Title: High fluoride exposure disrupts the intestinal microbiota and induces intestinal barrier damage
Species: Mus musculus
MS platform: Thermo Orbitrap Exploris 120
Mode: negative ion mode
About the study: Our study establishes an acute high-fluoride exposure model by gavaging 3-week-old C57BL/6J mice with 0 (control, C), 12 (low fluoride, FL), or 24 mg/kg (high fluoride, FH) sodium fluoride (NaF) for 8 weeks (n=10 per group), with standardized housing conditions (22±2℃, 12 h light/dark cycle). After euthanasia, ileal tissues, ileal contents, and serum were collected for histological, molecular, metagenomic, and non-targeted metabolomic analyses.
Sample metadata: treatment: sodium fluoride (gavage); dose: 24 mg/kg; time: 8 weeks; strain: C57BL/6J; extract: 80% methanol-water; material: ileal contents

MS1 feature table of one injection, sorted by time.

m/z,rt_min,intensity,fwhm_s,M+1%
376.233,5.10,3.8e5,3,-
293.212,5.11,2.3e6,3,22
347.199,5.11,1.8e6,3,17
359.222,5.11,1.1e6,3,27
211.134,5.11,4.9e5,3,-
719.509,5.11,4.6e5,3,64
405.140,5.11,4.6e5,8,-
785.556,5.11,3.8e5,1,-
484.275,5.11,3.6e5,19,-
471.311,5.12,1.6e6,3,31
517.316,5.12,1.4e6,2,37
374.217,5.12,4.0e5,3,-
447.311,5.12,6.7e5,3,31
383.189,5.12,4.9e5,7,-
385.222,5.13,3.6e5,3,-
705.530,5.13,3.6e5,1,53
335.222,5.13,7.6e5,3,20
465.320,5.13,4.3e5,1,-
493.316,5.13,3.9e5,3,38
491.210,5.14,3.9e5,2,43
799.572,5.14,3.6e5,2,-
160.935,5.14,5.7e5,21,-
427.261,5.14,4.5e5,2,27
459.272,5.14,4.4e5,3,-
645.494,5.15,2.0e6,3,46
467.299,5.15,1.7e6,3,32
511.273,5.15,5.7e5,11,41
421.295,5.15,5.1e5,2,24
115.920,5.16,3.1e6,3,-
524.232,5.16,1.6e6,7,25
307.191,5.16,4.9e5,4,-
435.274,5.16,1.7e6,3,29
405.264,5.16,8.5e5,3,27
563.231,5.16,5.7e5,3,40
227.107,5.17,7.7e5,2,17
442.089,5.18,1.5e6,14,-
426.322,5.18,1.0e6,2,25
589.283,5.18,5.8e5,11,44
345.183,5.18,5.5e5,4,19
218.852,5.18,4.8e5,34,-
194.924,5.18,4.3e5,20,-
460.306,5.18,3.0e6,2,28
473.327,5.18,9.7e5,3,38
445.295,5.18,7.9e5,3,32
560.232,5.18,6.9e5,2,42
424.246,5.18,5.0e5,2,28
411.333,5.18,3.7e5,2,-
429.178,5.19,8.1e5,10,-
420.248,5.19,5.6e5,2,28
492.180,5.19,4.6e5,2,35
481.298,5.19,4.4e5,33,-
389.199,5.19,6.2e5,9,-
415.179,5.20,9.9e5,9,-
345.210,5.20,8.2e5,2,24
382.175,5.20,1.4e6,16,-
446.083,5.20,4.4e5,15,-
499.306,5.21,1.4e6,3,34
321.206,5.21,1.2e6,2,23
192.928,5.21,1.0e6,29,-
400.147,5.21,2.6e6,16,26
456.205,5.21,1.2e6,3,31
485.291,5.21,6.5e5,2,31
458.290,5.21,3.8e5,3,28
401.265,5.22,6.4e5,3,21
146.923,5.22,5.5e5,17,-
787.395,5.22,3.8e5,3,-
374.246,5.22,1.8e6,3,22
115.920,5.23,3.2e6,1,-
283.191,5.23,1.3e6,3,18
325.201,5.23,9.9e5,5,21
404.327,5.23,7.9e5,3,25
335.222,5.23,6.5e5,4,19
917.473,5.23,7.7e5,3,49
281.248,5.23,6.8e5,19,23
239.128,5.24,1.3e6,2,15
439.179,5.24,1.0e6,10,29
714.258,5.24,3.6e5,3,47
413.163,5.25,8.8e5,3,36
116.921,5.25,4.3e5,9,-
376.232,5.25,4.0e5,2,-
431.173,5.25,4.0e5,7,32
381.225,5.25,3.8e5,3,24
349.214,5.25,1.7e6,3,23
438.262,5.26,8.7e5,3,23
407.156,5.26,2.3e6,9,-
307.191,5.26,9.2e5,4,-
437.349,5.26,7.5e5,2,28
207.836,5.26,6.4e5,17,-
357.227,5.27,7.5e5,3,32
531.332,5.27,1.5e6,3,32
485.327,5.27,1.3e6,3,42
451.269,5.27,1.2e6,3,31
337.238,5.27,4.6e5,3,21
408.159,5.28,5.7e5,9,-
407.189,5.28,4.3e5,14,25
345.183,5.28,3.8e5,4,-
194.082,5.28,2.1e6,3,11
116.931,5.28,5.9e5,1,-
623.452,5.29,6.2e5,4,-
333.206,5.29,2.2e6,4,21
293.178,5.29,2.1e6,28,-
437.290,5.29,1.1e6,4,27
199.851,5.29,6.1e5,52,-
444.086,5.30,1.3e6,14,-
483.311,5.30,8.6e5,2,31
205.839,5.30,6.8e5,17,-
372.230,5.30,1.4e6,3,26
454.189,5.30,9.8e5,3,39
399.249,5.30,5.1e5,3,-
485.290,5.30,4.0e5,2,-
117.928,5.31,3.2e6,2,-
345.210,5.32,9.2e5,2,16
509.288,5.32,3.9e5,27,-
460.306,5.32,1.2e6,3,28
266.103,5.32,5.0e5,2,-
641.462,5.32,5.0e5,8,43
300.123,5.33,1.0e6,2,17
498.319,5.33,5.5e5,3,26
115.920,5.33,3.1e6,1,-
361.238,5.33,8.7e5,3,24
325.184,5.33,7.2e5,35,24
117.928,5.34,3.3e6,6,-
435.274,5.34,2.4e6,5,33
495.295,5.34,8.7e5,2,33
459.152,5.34,8.0e5,7,-
701.499,5.34,3.8e5,2,40
411.147,5.34,2.7e6,3,24
430.121,5.34,1.1e6,3,33
472.064,5.34,1.0e6,6,-
379.209,5.34,9.9e5,7,29
623.452,5.34,9.3e5,2,34
474.060,5.34,8.1e5,7,21
538.317,5.34,4.4e5,12,-
723.380,5.35,2.9e6,2,37
307.191,5.35,1.8e6,2,20
795.310,5.35,5.2e5,2,42
383.328,5.35,7.8e5,2,23
439.265,5.35,5.3e5,3,19
327.217,5.36,5.2e5,4,25
469.295,5.36,4.5e5,2,-
291.196,5.37,5.6e5,3,25
424.306,5.37,5.3e5,6,29
279.160,5.38,1.2e6,4,20
456.274,5.38,3.7e5,2,36
498.190,5.38,6.0e5,2,39
497.295,5.38,4.0e5,21,-
382.259,5.38,4.2e5,4,-
115.920,5.39,3.0e6,1,-
249.149,5.39,1.1e6,2,14
578.326,5.39,1.0e6,3,37
476.278,5.39,1.1e6,2,27
410.176,5.40,7.9e5,10,29
339.165,5.40,1.4e6,2,20
458.290,5.41,1.5e6,6,32
115.920,5.41,3.2e6,1,-
400.215,5.41,7.3e5,12,-
538.187,5.41,3.9e5,2,40
564.330,5.42,1.3e6,2,27
343.194,5.42,8.5e5,2,20
315.253,5.42,7.2e5,3,22
588.330,5.42,3.7e5,2,31
347.199,5.42,1.8e6,3,19
411.147,5.42,1.2e6,2,26
515.304,5.42,7.8e5,10,-
374.217,5.42,4.7e5,2,22
415.269,5.42,4.6e5,4,24
409.132,5.42,4.5e5,3,28
472.064,5.42,3.7e5,3,-
430.121,5.42,3.6e5,2,36
285.207,5.43,1.8e6,3,19
493.316,5.43,6.3e5,3,25
345.183,5.43,4.3e5,3,-
350.233,5.43,4.0e5,2,-
391.284,5.43,2.4e6,3,27
723.380,5.43,1.4e6,3,39
447.311,5.43,5.1e5,3,33
703.514,5.43,4.5e5,2,48
537.215,5.43,3.7e5,3,-
459.272,5.44,1.0e6,3,31
491.210,5.44,8.4e5,3,33
474.262,5.44,8.1e5,10,29
539.215,5.44,7.8e5,3,33
524.277,5.44,5.0e5,2,28
427.261,5.44,4.9e5,2,29
116.932,5.44,4.8e5,2,-
857.596,5.44,3.8e5,3,68
552.126,5.44,3.7e5,3,33
805.557,5.44,3.6e5,2,63
117.928,5.44,3.2e6,5,-
509.221,5.44,5.5e5,2,32
510.185,5.44,4.1e5,2,30
612.330,5.46,4.1e5,2,-
539.322,5.46,1.2e6,2,35
576.203,5.46,5.1e5,3,-
420.259,5.46,4.7e5,55,20
626.332,5.47,1.3e6,3,36
580.327,5.47,1.2e6,4,41
477.303,5.47,4.5e5,44,42
538.352,5.47,3.8e5,3,-
91.004,5.48,3.2e6,3,3
